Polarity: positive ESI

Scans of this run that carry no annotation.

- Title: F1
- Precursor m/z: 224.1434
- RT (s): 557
         m/e       Height
=========================
    166.0692            9
    166.0563           19
    165.0548          100
    163.0426           21
    121.0649           31
    119.0516           10
     94.0723           12
     93.0695           35
     91.0553           37
     77.0401           12

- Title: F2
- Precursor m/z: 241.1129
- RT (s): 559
         m/e       Height
=========================
    202.9994           17
    196.1320          100
    176.9994           17
    168.1344           22
    159.9681           24
    154.9985           22
    147.9693           18
    131.9746           17
    120.0418           29
    105.0319           26

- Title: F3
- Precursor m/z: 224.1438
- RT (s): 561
         m/e       Height
=========================
    224.1410           13
    176.9866            6
    166.0567           14
    165.0537          100
    122.0691            6
    121.0628           34
    119.0488           20
    103.0557            7
     93.0702           33
     91.0562           24

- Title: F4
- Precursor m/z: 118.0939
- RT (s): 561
         m/e       Height
=========================
    113.9670           27
    105.0397          100
    102.9479           30
     99.9475           25
     96.0124           38
     72.9386           25

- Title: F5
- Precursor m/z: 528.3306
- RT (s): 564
         m/e       Height
=========================
    523.8257           29
    510.2793           47
    492.2758           53
    492.2596           31
    392.1707           28
    370.1574          100
    354.8220           26
    327.1208           31
    269.1812           37
    229.1454           30

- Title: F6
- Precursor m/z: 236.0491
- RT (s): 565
         m/e       Height
=========================
    230.9991           24
    194.9950           33
    193.0245           29
    176.9806          100
    175.0334           27
    175.0144           29
    168.9944           28
    131.0470           31
    125.0028           35
    118.0876           27

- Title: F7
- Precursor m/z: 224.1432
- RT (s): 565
         m/e       Height
=========================
    166.0580           15
    165.0548          100
    121.0669           29
    120.0557           17
    118.0418           17
    103.0517           16
     93.0802           18
     93.0692           48
     91.0536           62
     79.0576           27

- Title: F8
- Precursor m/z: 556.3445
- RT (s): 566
         m/e       Height
=========================
    546.7717           18
    513.3133           25
    512.3148          100
    512.2906           37
    494.3129           70
    441.9921           19
    437.2383           20
    435.2322           37
    293.2094           23
    143.0287           27

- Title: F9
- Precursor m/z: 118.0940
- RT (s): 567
         m/e       Height
=========================
    115.9860           64
    113.9638           77
    112.9430           49
    108.0403           74
    107.9607           56
    106.0321           85
    105.0492          100
    100.0868           79
     74.0146           26
     70.0088           15

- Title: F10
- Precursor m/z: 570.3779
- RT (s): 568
         m/e       Height
=========================
    568.3129            6
    568.1789            5
    552.3611           14
    552.3257           18
    534.3185            7
    412.2084           16
    316.0117            5
    184.0728          100
    104.1040           29
     86.0985           10

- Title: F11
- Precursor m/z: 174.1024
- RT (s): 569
         m/e       Height
=========================
    156.0829           49
    131.0880           51
    131.0775           57
    125.9496           51
    125.0006           79
    106.9922          100
     99.0207           60
     95.0847           55
     91.0590           53
     90.9130           70

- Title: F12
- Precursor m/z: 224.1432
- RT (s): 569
         m/e       Height
=========================
    165.0810           10
    165.0571          100
    121.0657           46
    119.0494           30
    105.0460           12
    103.0561           16
     94.0723            9
     93.0707           43
     93.0506           10
     91.0542           96

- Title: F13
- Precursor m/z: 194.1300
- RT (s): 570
         m/e       Height
=========================
    192.1513           14
    176.0618           14
    148.0885           14
    138.0692           20
    135.0451          100
    133.0756           18
    133.0637           23
    107.0570           33
    107.0494           33
    105.0707           34

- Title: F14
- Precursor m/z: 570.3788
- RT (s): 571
         m/e       Height
=========================
    552.3383           16
    412.2184           17
    394.7094           15
    358.8081           19
    326.8596           13
    212.1406           14
    185.0727           30
    184.0743          100
    125.0033           22
    104.1083           40

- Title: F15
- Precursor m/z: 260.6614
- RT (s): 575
         m/e       Height
=========================
    221.0482           44
    219.0182           57
    201.0130           53
    194.9940           55
    185.9850           62
    176.9876           88
    159.9683           91
    153.9583          100
    148.9911           56
    118.0858           48

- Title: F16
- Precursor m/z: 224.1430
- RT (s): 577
         m/e       Height
=========================
    222.1101            8
    200.9773           10
    166.0607           21
    165.0567          100
    163.0369            9
    121.0664           45
    119.0508           13
     93.0695           54
     91.0528           28
     79.0555            8

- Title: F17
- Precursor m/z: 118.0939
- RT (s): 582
         m/e       Height
=========================
    115.0547           35
    114.0438           56
    106.9420           35
    105.0390          100

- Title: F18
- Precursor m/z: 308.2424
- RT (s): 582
         m/e       Height
=========================
    291.2143           21
    290.2145           63
    262.2146           40
    179.1251           23
    136.0915           23
    136.0760          100
    135.0667           26
    123.0672           50
    122.0589           71
    119.0846           29

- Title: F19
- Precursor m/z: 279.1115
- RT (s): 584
         m/e       Height
=========================
    279.1138           33
    219.0570           38
    183.0366           22
    178.9996           27
    176.9820           64
    173.0524           29
    153.9566           34
    149.0232          100
    136.9530           22
    118.9425           21

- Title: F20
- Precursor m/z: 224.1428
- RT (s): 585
         m/e       Height
=========================
    166.0602           23
    165.0783           13
    165.0551          100
    149.0239           12
    121.0643           32
    119.0458           20
    103.0530            8
     93.0705           46
     91.0671            9
     91.0547           25

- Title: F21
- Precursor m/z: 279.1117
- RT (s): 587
         m/e       Height
=========================
    219.0623           35
    201.0433           19
    177.9788           26
    177.0086           13
    176.9840           51
    173.0532           15
    163.9764           12
    158.9780           13
    149.0232          100
    131.9827           13

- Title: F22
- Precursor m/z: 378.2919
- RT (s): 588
         m/e       Height
=========================
    376.1838           34
    346.8175           30
    296.9447           34
    292.2286           74
    274.2198          100
    274.2046           55
    215.8975           32
    120.0808           53
    107.0771           35
     87.0451           59

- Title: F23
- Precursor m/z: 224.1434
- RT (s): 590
         m/e       Height
=========================
    201.9843           15
    167.0687            9
    166.0604           17
    165.0553          100
    149.0214           19
    138.0450            9
    121.0658           58
     95.0489           13
     93.0716           64
     91.0538           60

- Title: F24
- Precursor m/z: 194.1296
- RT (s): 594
         m/e       Height
=========================
    136.0562           12
    135.0595           35
    135.0444          100
    133.0617           23
    118.0576           11
    107.0499           50
    105.0703           33
    103.0526           17
    102.0397           10
     81.0317           17

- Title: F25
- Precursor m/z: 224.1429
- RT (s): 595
         m/e       Height
=========================
    166.0593           26
    165.0559           82
    148.9840           11
    148.9747           10
    121.0655           73
     95.0518           11
     93.0702           59
     91.0551          100
     80.9484           11
     77.0411           17

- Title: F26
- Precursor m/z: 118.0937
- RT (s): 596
         m/e       Height
=========================
    116.0173           84
    111.9868           37
    110.0191          100
     73.0825           16

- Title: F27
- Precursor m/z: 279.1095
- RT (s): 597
         m/e       Height
=========================
    279.1066           71
    219.0554           57
    219.0411           33
    194.9977           26
    177.0018           20
    176.9844           55
    154.0735           26
    153.9559           38
    150.0300           26
    149.0247          100

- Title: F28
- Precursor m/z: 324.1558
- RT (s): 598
         m/e       Height
=========================
    307.1230           19
    306.1225          100
    305.1720            8
    282.8875            8
    248.1125            9
    246.1046           11
    238.9727            8
    234.1015           23
    191.0727            9
    113.0338            9

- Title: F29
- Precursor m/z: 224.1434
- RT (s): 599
         m/e       Height
=========================
    222.1107           11
    165.0840            9
    165.0544          100
    135.0443            8
    121.0744           12
    121.0651           30
    118.0435           10
     93.0701           60
     91.0650           12
     91.0542           56

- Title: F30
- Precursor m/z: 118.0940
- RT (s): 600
         m/e       Height
=========================
    113.9643          100
    112.0484           40
     96.9643           31

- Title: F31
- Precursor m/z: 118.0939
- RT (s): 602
         m/e       Height
=========================
    113.9621           43
    111.9917           89
    107.9655          100
    102.0536           96
     89.9362           64

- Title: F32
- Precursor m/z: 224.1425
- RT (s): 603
         m/e       Height
=========================
    165.0530          100
    152.9867            8
    132.9683           12
    121.0620           38
    119.0522           34
    103.0555            8
     95.0518            8
     93.0709           74
     91.0530           46
     79.0536           11

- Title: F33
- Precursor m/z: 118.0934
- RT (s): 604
         m/e       Height
=========================
    108.9540           78
    107.0402           19
    105.0382          100
    105.0178           78
     99.0130           97
     97.9224           34
     87.1005           19
     70.0356           19

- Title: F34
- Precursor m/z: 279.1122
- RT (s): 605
         m/e       Height
=========================
    236.0323           24
    219.0605           44
    203.0010           23
    201.0462           33
    177.9922           24
    177.9820           16
    176.9851           61
    153.9554           33
    149.0224          100
    136.9519           30

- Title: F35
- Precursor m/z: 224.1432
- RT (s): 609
         m/e       Height
=========================
    166.0569           19
    165.0663           28
    165.0534          100
    121.0673           39
    119.0545           25
    103.0561           36
     93.0776           20
     93.0692           55
     91.0542           87
     81.0366           18

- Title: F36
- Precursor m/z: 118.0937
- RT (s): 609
         m/e       Height
=========================
    112.9511           58
    112.1213           16
    111.9836           60
    106.1172           16
    105.0382          100
    101.9639           56
     81.9320           14

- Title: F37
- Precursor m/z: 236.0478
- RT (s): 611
         m/e       Height
=========================
    219.1360           24
    181.0095           27
    176.9833          100
    175.0226           28
    151.9746           41
    125.9651           25
    107.0845           23
    106.9919           50
    103.0116           23
     93.0610           29

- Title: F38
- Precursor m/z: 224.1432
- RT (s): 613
         m/e       Height
=========================
    165.0555          100
    163.0375            6
    121.0643           40
    119.0494            5
    103.0543           13
     93.0710           21
     92.0612           13
     91.0545           37
     79.0534            4
     77.0378            7

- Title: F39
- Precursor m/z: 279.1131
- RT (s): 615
         m/e       Height
=========================
    238.0532           23
    236.0317           27
    201.0438           27
    194.9940           24
    179.0024           26
    177.9812           23
    176.9850           53
    149.0221          100
    136.9526           21
    135.9455           29

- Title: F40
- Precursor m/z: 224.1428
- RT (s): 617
         m/e       Height
=========================
    224.1443           17
    166.0580           14
    165.0558           74
    122.0664           14
    121.0645           93
    119.0504           17
    103.0551           14
     94.0706           17
     93.0695           65
     91.0545          100

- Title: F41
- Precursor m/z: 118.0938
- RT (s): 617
         m/e       Height
=========================
    113.9735           37
    113.9621           58
    111.9512           13
    107.0164           57
    105.0382          100
    100.1113           46
     98.9704           25

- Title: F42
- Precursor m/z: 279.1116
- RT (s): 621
         m/e       Height
=========================
    219.0570           36
    203.0091           21
    202.9984           47
    196.0060           26
    194.9936           30
    176.9905           36
    176.9856           44
    176.9814           37
    158.9741           30
    149.0243          100

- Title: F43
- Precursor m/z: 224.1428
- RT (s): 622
         m/e       Height
=========================
    224.1455           11
    165.0551          100
    163.0445            8
    163.0360           11
    121.0652           32
    119.0512            9
    103.0530           21
     93.0689           48
     91.0544           49
     79.0566           12

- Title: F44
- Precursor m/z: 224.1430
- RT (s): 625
         m/e       Height
=========================
    166.0596           37
    165.0644           36
    165.0526           96
    135.0426           17
    121.0645           60
    102.0474           13
     93.0693          100
     92.0580           12
     91.0637           16
     91.0538           84

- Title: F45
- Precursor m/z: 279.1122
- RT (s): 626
         m/e       Height
=========================
    219.0755           22
    219.0574           59
    205.0162           22
    201.0466           20
    196.0034           21
    180.9772           21
    177.9851           21
    176.9843          100
    158.9728           26
    149.0236           70

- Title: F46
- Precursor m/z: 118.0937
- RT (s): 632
         m/e       Height
=========================
    107.0354          100
    105.0758          100
    105.0036           34
    104.9393           40
    104.8970           31
     96.0304           29
     93.0669           77
     90.8984           66
     74.9328           91

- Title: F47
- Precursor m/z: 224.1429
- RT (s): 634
         m/e       Height
=========================
    177.9570           11
    165.0529          100
    122.0749           13
    121.0671           40
    119.0501           25
    103.0605           11
    103.0546            9
     93.0686           56
     91.0542           68
     79.0556           10

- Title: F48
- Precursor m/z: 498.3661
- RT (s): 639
         m/e       Height
=========================
    464.2990           10
    463.2967           16
    376.2356            5
    375.2495            8
    220.0320            5
    200.1395           19
    199.8693            5
    199.1581            7
    199.1326          100
    199.0038            5

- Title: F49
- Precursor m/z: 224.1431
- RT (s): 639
         m/e       Height
=========================
    212.9909            7
    165.0537          100
    144.9551            7
    121.0639           26
    119.0512           20
    107.0455           10
     93.0920            7
     93.0700           58
     91.0546           64
     79.0548           11

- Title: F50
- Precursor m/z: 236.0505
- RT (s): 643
         m/e       Height
=========================
    193.0255           47
    181.8962           32
    179.0029           31
    177.9781           50
    176.9841          100
    175.0155           50
    171.9484           30
    148.0251           35
    147.9599           31
    129.0732           31

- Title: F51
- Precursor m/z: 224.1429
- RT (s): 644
         m/e       Height
=========================
    224.1443           26
    180.1741           32
    166.0594           18
    165.0540           95
    121.0664           44
    103.0558           34
     93.0704          100
     92.0580           32
     91.0610           22
     91.0540           58

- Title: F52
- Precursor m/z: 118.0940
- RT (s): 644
         m/e       Height
=========================
    112.9690           89
    111.1299           44
    106.9451           48
     95.9524          100
     90.9100           89

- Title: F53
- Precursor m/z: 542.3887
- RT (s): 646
         m/e       Height
=========================
    508.3181            7
    507.3464            8
    507.3116            7
    453.7795            6
    375.2385            6
    343.9497            4
    331.2424            5
    243.1629            4
    200.1342           20
    199.1337          100

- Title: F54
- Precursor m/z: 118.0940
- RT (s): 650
         m/e       Height
=========================
    116.0486           28
    113.9647          100
    101.8496           79
     92.0271           93
     90.9495           79

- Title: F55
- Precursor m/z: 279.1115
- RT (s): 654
         m/e       Height
=========================
    238.0495           15
    219.0597           50
    201.0448           22
    176.9797           46
    173.9930           15
    153.9597           28
    149.0241          100
    148.9924           14
    136.9544           37
    133.0221           16

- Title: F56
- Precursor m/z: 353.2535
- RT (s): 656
         m/e       Height
=========================
    328.9256          100
    288.9392          100
    286.8674           97
    256.9009          100
    250.2462           97
    216.9163          100
    178.1274           94
    110.0946           91
    110.0689           91
    103.0768          100

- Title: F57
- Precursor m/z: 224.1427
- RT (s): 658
         m/e       Height
=========================
    179.1247           14
    166.0462           11
    165.0539          100
    132.9561           13
    121.0739           13
    121.0638           44
     93.0831           15
     93.0703           74
     92.0610           16
     91.0540           42

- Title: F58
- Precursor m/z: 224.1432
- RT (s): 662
         m/e       Height
=========================
    166.0571           18
    165.0553          100
    121.0765           12
    121.0625           27
    119.0483           13
    102.0457           10
     93.0708           59
     92.0602           10
     91.0540           52
     79.0565           14

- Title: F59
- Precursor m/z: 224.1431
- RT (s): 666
         m/e       Height
=========================
    165.0811           13
    165.0681           22
    165.0539          100
    159.9476           15
    121.0640           32
    119.0487           13
    103.0539           18
     93.0685           65
     91.0638           14
     91.0537           25

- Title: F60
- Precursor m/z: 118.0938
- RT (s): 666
         m/e       Height
=========================
    105.0369          100
    103.9506           36
    102.0536           34
     99.0694           16

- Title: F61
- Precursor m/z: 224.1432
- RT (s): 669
         m/e       Height
=========================
    166.0562           20
    165.0895           10
    165.0551          100
    135.0452            9
    121.0643           33
    119.0484           10
     93.0707           42
     92.0601           19
     91.0538           49
     77.0344           11

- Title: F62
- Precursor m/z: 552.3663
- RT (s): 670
         m/e       Height
=========================
    550.6201           27
    534.3206           33
    467.4185           20
    344.8758           19
    309.1076           21
    245.0404           19
    192.0134           18
    184.0955           26
    184.0747          100
    104.1067           29

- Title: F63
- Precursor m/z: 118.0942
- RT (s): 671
         m/e       Height
=========================
    118.0975          100
    115.0695           33
    115.0432           44
    114.1288           31
    114.0454           40
    113.8412           18
    111.9884           45
     74.0752           22

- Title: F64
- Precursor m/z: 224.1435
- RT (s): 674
         m/e       Height
=========================
    222.1188           18
    165.0544          100
    121.0660           35
    120.0469           17
    103.0537           23
     93.0871           26
     93.0702           82
     92.0574           13
     91.0540           85
     77.0401           33

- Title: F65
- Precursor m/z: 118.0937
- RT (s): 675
         m/e       Height
=========================
    114.9513           79
    111.9836           90
    105.0162          100
     76.9269           97

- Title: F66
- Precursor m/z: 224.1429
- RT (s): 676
         m/e       Height
=========================
    224.1443           14
    222.1087           12
    166.0587           14
    165.0549          100
    153.0021           11
    121.0641           42
    103.0548           14
     93.0697           84
     91.0545           41
     77.0384           16

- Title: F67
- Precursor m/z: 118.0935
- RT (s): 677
         m/e       Height
=========================
    114.0438           24
    111.9868           41
    110.9879           32
    105.0468          100
     90.9027           30
     90.0495           38

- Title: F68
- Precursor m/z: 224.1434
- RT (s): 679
         m/e       Height
=========================
    167.0715           11
    166.0573           15
    165.0811           22
    165.0556          100
    121.0668           24
    119.0498           15
    107.0473           12
     94.0746           12
     93.0704           36
     91.0544           50

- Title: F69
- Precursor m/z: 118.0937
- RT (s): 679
         m/e       Height
=========================
    113.0357           41
    112.0467          100
    110.9572           47
    108.0228           65
    102.9479           44
     97.0517           50
     94.0426           49
     90.9100           25

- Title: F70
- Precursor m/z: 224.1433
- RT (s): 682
         m/e       Height
=========================
    166.0590           12
    165.0556           97
    152.9772           12
    149.0274           36
    121.0652           79
    119.0516           21
    107.0488           17
     93.0706          100
     91.0585           46
     79.0535           22

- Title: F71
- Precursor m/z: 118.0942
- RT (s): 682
         m/e       Height
=========================
    115.9645           84
    113.9882           91
    110.9814           88
     97.0397          100
     88.9316           56
     74.9394           59
     71.8757           19

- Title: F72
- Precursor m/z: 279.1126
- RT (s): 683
         m/e       Height
=========================
    219.0731           45
    219.0580           79
    204.0028           37
    201.0444           45
    194.9942           28
    176.9831          100
    154.9636           20
    153.9574           35
    149.0389           32
    149.0258           39

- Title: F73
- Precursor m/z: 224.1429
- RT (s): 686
         m/e       Height
=========================
    166.0578           11
    165.0544          100
    163.0417            9
    149.0349            8
    149.0262           15
    121.0654           27
    103.0541            9
     94.0708           12
     93.0700           30
     91.0545           46

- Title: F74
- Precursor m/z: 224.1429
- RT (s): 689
         m/e       Height
=========================
    195.0929           10
    166.0698           17
    165.0571          100
    163.0770           15
    149.0224           12
    122.0690           15
    121.0622           28
    119.0527           16
     93.0694           96
     91.0505           32

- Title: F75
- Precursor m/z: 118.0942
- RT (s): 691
         m/e       Height
=========================
    118.0982          100
    114.0438           55
    111.9722           33
    109.9902           25
    105.0931           26
    105.0193           29
    103.0799           11
     96.0124           21
     90.9057           21

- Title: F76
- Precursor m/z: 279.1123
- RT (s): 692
         m/e       Height
=========================
    238.0484           35
    236.0312           32
    219.0583           57
    202.9984           28
    194.9919           39
    176.9831          100
    173.0542           30
    154.0792           41
    153.0722           27
    149.0234           56

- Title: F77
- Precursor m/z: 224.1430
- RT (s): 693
         m/e       Height
=========================
    171.9782           11
    165.0554          100
    149.0248           15
    121.0666           40
    120.0589           13
    119.0477           11
    103.0538           30
     93.0702           78
     91.0543           75
     79.0543           15

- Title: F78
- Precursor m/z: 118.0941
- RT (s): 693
         m/e       Height
=========================
    111.9868           74
     93.9506          100
     72.9360           61

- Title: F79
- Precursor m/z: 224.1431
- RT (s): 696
         m/e       Height
=========================
    166.0611           13
    165.0743           14
    165.0551          100
    122.0359           10
    121.0671           44
    119.0503           11
    103.0613            7
    103.0514           15
     93.0698           71
     91.0522           37

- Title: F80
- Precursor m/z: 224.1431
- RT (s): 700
         m/e       Height
=========================
    166.0632           26
    165.0702           13
    165.0538          100
    121.0773           16
    121.0677           52
    120.9863           11
    107.0480           11
     93.0701           51
     92.0565           19
     91.0544           93

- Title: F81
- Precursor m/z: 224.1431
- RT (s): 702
         m/e       Height
=========================
    166.0559           16
    165.0735           17
    165.0544          100
    164.0833           19
    163.0770           19
    132.9612           14
    121.0645           23
     93.0814           20
     93.0703           66
     91.0540           52

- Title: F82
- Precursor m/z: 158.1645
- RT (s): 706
         m/e       Height
=========================
    156.1134           15
    146.9598           16
    134.9740           20
    125.0561           15
    125.0013           19
    114.9857           22
    105.0760           34
    102.1062           20
    102.0924          100
     83.9353           18

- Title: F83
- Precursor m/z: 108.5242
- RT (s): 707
         m/e       Height
=========================
    106.0415           77
    106.0242           62
    104.0411           68
     99.9490          100
     96.0094           74
     94.0114           72
     90.9436           53
     89.9362           53
     87.0034           64
     74.9765           15

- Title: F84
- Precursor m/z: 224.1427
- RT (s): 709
         m/e       Height
=========================
    196.9775           17
    191.0078           12
    171.0166           13
    166.0597           12
    165.0548          100
    159.9679           11
    121.0658           57
     94.0734           12
     93.0690           50
     91.0541           15

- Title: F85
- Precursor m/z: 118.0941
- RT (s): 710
         m/e       Height
=========================
    115.9266           56
    114.0422           73
    113.9654          100

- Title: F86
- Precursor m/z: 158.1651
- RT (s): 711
         m/e       Height
=========================
    148.9653           22
    135.9647           32
    130.9758           21
    128.9515           23
    120.9830           26
    116.9690           26
    112.9446           22
    108.9587           31
    106.9926           35
    102.0914          100

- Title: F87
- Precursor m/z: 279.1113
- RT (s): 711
         m/e       Height
=========================
    279.1111          100
    219.0570           85
    196.0009           43
    176.9863           75
    173.0522           30
    153.9564           59
    149.0376           35
    149.0228           78
    136.9551           33
    118.9422           31

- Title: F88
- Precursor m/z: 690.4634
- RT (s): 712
         m/e       Height
=========================
    690.4726            6
    646.4132            5
    628.4091           20
    203.0935            7
    202.1035           13
    202.0930            8
    201.1210            7
    201.0922          100
    183.0826           18
    169.0640            5

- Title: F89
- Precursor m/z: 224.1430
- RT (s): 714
         m/e       Height
=========================
    214.9816           14
    196.9761           25
    195.0900           25
    169.0345           31
    165.0555          100
    121.0647           29
    119.0474           18
     93.0694           65
     91.0543           33
     79.0541           13

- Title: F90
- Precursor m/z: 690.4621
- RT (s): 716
         m/e       Height
=========================
    646.4307            8
    628.4129            8
    573.7534            7
    471.7841            8
    382.2844            7
    203.0997            8
    201.0915          100
    184.0746            7
    183.0833           21
    118.0851           10

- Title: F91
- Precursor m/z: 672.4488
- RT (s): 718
         m/e       Height
=========================
    630.4171           18
    629.4153           36
    628.4116          100
    611.4052            9
    611.3914           13
    610.4047           32
    595.3870            9
    301.1118           10
    301.1046            8
    118.0849           10

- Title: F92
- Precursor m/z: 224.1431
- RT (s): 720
         m/e       Height
=========================
    178.9619           11
    171.0177           11
    166.0605           29
    165.0682           19
    165.0552          100
    121.0652           79
    119.0460           22
     93.0698           33
     92.0558           15
     91.0537           43

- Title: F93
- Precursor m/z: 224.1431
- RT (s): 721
         m/e       Height
=========================
    209.0084            8
    185.9862            7
    165.0814           16
    165.0556          100
    121.0659           38
    121.0554            7
    119.0527           15
     93.0687           89
     91.0533           87
     85.0836            7

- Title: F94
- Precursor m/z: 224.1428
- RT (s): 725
         m/e       Height
=========================
    191.0008            8
    169.0342           11
    165.0528          100
    163.0731           10
    163.0379           14
    121.0669           39
    103.0560           16
     93.0691           45
     91.0549           57
     79.0569            9

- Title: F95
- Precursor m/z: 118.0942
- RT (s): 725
         m/e       Height
=========================
    115.9184           81
    113.0195           19
    108.8597           43
    105.0382           76
     99.9520           55
     87.9081           76
     87.0648          100

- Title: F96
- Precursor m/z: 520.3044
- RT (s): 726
         m/e       Height
=========================
    502.2505           15
    415.2262           22
    337.2758           14
    336.2654           47
    335.2607          100
    261.2188           29
    184.0738           25
    173.1338           17
    106.0490           18
     91.0559           12

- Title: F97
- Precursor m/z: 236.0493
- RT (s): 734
         m/e       Height
=========================
    213.9403           33
    180.1394           28
    176.9846          100
    175.0719           31
    174.9969           27
    151.9622           26
    149.0157           47
    146.9765           33
    134.9705           26
    125.0020           41

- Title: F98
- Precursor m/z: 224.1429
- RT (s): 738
         m/e       Height
=========================
    165.0566           93
    153.9729           13
    121.0649           51
    116.9694           13
    103.0554           18
    102.9497           13
     93.0832           13
     93.0702          100
     92.0574           12
     91.0533           44

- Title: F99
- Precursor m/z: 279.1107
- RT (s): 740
         m/e       Height
=========================
    257.8782           27
    219.0768           26
    219.0575          100
    201.0403           38
    177.9771           35
    176.9861           97
    153.9533           60
    153.0642           26
    149.0238           87
    135.9473           46

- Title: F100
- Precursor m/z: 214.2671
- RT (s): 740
         m/e       Height
=========================
    210.9249          100
    192.9138           94
    189.9423           81
    169.9509           92
    155.9528           89
    153.0605           86
    146.0297          100
    126.9635           89
    102.9619           86
     86.9606           83
